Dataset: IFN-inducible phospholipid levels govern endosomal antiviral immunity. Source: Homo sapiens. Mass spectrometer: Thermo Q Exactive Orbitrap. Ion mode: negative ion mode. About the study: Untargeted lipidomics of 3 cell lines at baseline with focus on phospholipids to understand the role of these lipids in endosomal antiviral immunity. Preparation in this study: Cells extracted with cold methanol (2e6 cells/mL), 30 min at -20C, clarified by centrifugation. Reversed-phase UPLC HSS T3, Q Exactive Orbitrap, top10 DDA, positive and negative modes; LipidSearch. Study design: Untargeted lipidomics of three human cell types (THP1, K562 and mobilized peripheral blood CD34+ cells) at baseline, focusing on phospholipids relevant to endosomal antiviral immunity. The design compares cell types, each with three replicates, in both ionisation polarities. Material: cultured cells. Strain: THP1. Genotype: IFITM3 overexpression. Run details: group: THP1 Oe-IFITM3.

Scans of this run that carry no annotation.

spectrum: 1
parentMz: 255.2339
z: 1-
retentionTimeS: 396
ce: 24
mz_values: [255.2335,253.2177]
intensity_values: [100,1]

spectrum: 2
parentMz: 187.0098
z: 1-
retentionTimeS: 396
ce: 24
mz_values: [159.0141,185.1552,185.1180,59.0124,187.0105,115.9196,160.0166]
intensity_values: [100,84,55,47,31,29,20]

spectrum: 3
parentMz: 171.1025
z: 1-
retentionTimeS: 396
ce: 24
mz_values: [171.1024,127.1118,59.0125,127.0760,168.9894,154.1779]
intensity_values: [100,26,12,10,9,8]

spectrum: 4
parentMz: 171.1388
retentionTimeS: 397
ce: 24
mz_values: [171.1384,127.1119,89.0232,154.9467,144.9990,153.0916,119.9246,78.9359,58.0282,141.0055,60.9346]
intensity_values: [100,21,21,13,11,10,9,9,8,8,6]

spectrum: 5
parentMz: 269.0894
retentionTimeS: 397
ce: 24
mz_values: [59.0125,237.8724,267.2338,233.8238]
intensity_values: [100,18,18,15]

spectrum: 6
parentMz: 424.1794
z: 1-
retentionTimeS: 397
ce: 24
mz_values: [339.2003,340.2038,92.0756,424.1808,61.9868,387.8923,196.8715,59.0126,386.8252]
intensity_values: [100,31,17,12,12,11,10,9,9]

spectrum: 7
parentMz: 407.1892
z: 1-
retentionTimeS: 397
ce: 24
mz_values: [339.2007,340.2064,325.1851,150.9581,92.0747,263.8304,304.1609,250.2153,194.9186,388.4112,61.9871,165.9101,81.9557]
intensity_values: [100,29,24,22,21,20,19,18,17,17,16,15,14]

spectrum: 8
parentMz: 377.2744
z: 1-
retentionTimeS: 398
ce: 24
mz_values: [86.7296,319.5280,80.6456,91.0066,56.5521,71.6634,56.1009,65.7651,51.4421]
intensity_values: [100,99,91,91,88,85,84,83,82]

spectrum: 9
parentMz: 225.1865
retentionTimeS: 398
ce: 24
mz_values: [225.1861,176.9505,59.0127,61.9871,89.0825,88.0604,213.7662,115.8407]
intensity_values: [100,10,8,8,8,7,7,7]

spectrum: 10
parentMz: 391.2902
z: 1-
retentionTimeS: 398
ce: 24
mz_values: [59.0125,92.0752,60.0157,141.5473,157.5869,283.3895,105.4129,112.5742]
intensity_values: [100,3,3,3,2,2,2,2]

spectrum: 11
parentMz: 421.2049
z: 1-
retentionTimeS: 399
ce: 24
mz_values: [339.2003,340.2051,101.9926,215.8960,77.0719]
intensity_values: [100,24,9,8,8]

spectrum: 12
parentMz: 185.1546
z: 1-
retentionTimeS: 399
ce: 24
mz_values: [185.1540,115.9199,92.0725,159.0141,141.0907,183.1021,116.9281,145.9133]
intensity_values: [100,22,16,15,15,13,11,10]

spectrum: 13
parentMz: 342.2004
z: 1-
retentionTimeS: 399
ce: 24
mz_values: [340.2041,342.2014,59.0123]
intensity_values: [100,10,5]

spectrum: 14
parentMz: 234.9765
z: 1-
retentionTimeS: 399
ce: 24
mz_values: [59.0125,207.9526,191.9840,208.9491,92.0758]
intensity_values: [100,5,5,3,2]

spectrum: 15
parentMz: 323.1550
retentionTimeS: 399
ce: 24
mz_values: [323.1540,92.0743,191.0574,78.9127,61.9873]
intensity_values: [100,34,20,19,18]

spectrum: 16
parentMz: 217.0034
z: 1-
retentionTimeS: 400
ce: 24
mz_values: [59.0125,174.9927,217.0030,171.8851,215.0104,61.9870,199.8505,92.0752,116.9270,114.9998]
intensity_values: [100,44,44,25,15,14,13,10,9,6]

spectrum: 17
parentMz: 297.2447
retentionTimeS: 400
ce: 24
mz_values: [297.2442,84.8831]
intensity_values: [100,8]

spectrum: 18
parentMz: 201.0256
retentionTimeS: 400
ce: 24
mz_values: [59.0125,199.1704,116.9274,201.0256,99.9246,199.1343,159.8930,61.9870,157.0350,95.1035,102.9086]
intensity_values: [100,68,44,28,28,22,17,17,12,6,6]

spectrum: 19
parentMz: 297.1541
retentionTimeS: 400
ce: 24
mz_values: [297.1537,59.0124,99.8953,99.9527,177.0850]
intensity_values: [100,3,3,3,3]

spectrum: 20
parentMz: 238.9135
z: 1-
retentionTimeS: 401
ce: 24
mz_values: [59.0126,194.9061,61.9870,116.9274,238.9122,60.0158]
intensity_values: [100,51,25,23,10,7]

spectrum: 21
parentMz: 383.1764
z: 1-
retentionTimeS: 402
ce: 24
mz_values: [59.0126,323.1542,92.0725,324.1567,120.1456,57.0630]
intensity_values: [100,27,11,11,10,7]

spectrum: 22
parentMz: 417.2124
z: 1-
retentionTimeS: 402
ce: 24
mz_values: [417.2110,115.6005,185.1370,118.4426,98.7399,65.2844,85.5454,72.3922,62.8800,70.9014,60.2062,57.0973,54.1035]
intensity_values: [100,20,19,18,17,16,16,16,16,15,15,14,14]

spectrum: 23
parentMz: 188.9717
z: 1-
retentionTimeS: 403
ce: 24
mz_values: [160.9759,159.0145,59.0124,188.9718,160.0152,161.0119,187.0985,61.9871,92.0754,115.9194,119.9731]
intensity_values: [100,62,50,34,22,20,19,19,18,18,17]

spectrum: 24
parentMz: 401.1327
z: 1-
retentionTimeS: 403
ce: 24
mz_values: [269.0353,193.9999,266.1268,162.9428,82.0789,238.9186,77.0801]
intensity_values: [100,25,24,20,20,20,19]

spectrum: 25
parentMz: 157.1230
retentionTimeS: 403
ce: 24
mz_values: [115.9196,157.1227,100.9325,113.9252,59.0124,98.9380,116.9274,113.0962,99.9245,57.9743,89.0237,72.0574]
intensity_values: [100,73,26,20,9,9,8,7,5,4,2,2]

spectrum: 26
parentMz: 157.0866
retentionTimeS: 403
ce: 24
mz_values: [115.9197,100.9325,113.9251,157.0864,59.0124,113.0961,98.9377,57.9743,99.9244,114.9326,116.9269,126.9289,155.0713,84.9721]
intensity_values: [100,27,26,22,12,7,6,6,6,4,4,4,3,3]

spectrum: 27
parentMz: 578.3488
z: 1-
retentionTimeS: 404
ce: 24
mz_values: [279.2341,280.2360,61.9870,384.9571,436.1302,193.1140,342.1031]
intensity_values: [100,31,24,23,22,22,19]

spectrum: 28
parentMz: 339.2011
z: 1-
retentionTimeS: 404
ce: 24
mz_values: [339.2007,183.0114]
intensity_values: [100,1]

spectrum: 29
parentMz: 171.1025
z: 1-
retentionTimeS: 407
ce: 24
mz_values: [171.1022,127.1118,89.0231,83.0238,127.0752,169.1228,125.8914,169.0863,92.0742,115.1364,125.0961,72.9433]
intensity_values: [100,27,19,15,15,14,10,10,9,8,8,7]

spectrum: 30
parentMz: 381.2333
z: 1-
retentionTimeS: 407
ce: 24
mz_values: [381.2327,195.1052,345.0459,79.8919,224.9562,273.2938]
intensity_values: [100,8,8,8,8,8]
